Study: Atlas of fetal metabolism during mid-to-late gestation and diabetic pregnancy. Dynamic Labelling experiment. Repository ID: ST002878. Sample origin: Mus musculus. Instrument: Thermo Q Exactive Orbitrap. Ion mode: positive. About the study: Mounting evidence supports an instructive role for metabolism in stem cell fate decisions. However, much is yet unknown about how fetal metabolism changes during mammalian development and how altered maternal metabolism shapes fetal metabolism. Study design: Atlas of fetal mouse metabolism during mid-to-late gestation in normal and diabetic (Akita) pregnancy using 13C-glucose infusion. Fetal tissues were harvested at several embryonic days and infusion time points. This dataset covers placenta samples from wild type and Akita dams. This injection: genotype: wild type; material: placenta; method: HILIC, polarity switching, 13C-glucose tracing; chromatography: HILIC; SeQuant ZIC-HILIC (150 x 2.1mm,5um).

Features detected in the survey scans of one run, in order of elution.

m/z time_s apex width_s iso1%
327.008 542 6.3e4 23 -
335.073 542 6.3e4 13 -
247.139 542 4.6e4 13 -
233.149 542 3.7e4 13 -
262.150 542 2.7e4 13 -
221.077 542 2.3e4 16 -
112.108 542 2.1e4 52 -
319.161 542 2.1e4 10 -
559.157 542 1.9e4 26 -
213.123 542 1.5e4 95 -
310.098 542 1.3e4 13 -
348.990 542 1.3e4 16 -
446.985 542 1.1e4 13 -
253.008 542 1.0e4 20 -
708.254 542 7.6e3 36 -
185.990 545 9.3e4 36 -
304.078 545 4.2e4 16 -
265.139 545 3.4e4 13 -
180.088 545 2.9e4 16 -
223.074 545 2.5e4 13 -
422.977 545 2.3e4 13 -
124.938 545 1.6e4 46 -
201.964 545 1.0e4 30 -
167.980 545 8.0e3 20 -
351.186 548 8.0e4 17 -
260.196 548 3.0e4 13 -
444.959 548 2.6e4 13 -
244.092 548 1.1e4 20 -
145.049 548 1.0e4 55 -
290.072 548 7.6e3 85 -
293.097 551 8.1e4 39 13
152.070 551 4.3e4 13 -
110.060 551 3.2e4 17 -
104.114 551 3.2e4 13 -
401.917 551 2.8e4 17 -
321.951 551 2.4e4 20 -
299.969 551 2.1e4 16 -
283.967 551 2.0e4 17 -
256.927 551 1.7e4 13 -
104.098 551 1.6e4 13 -
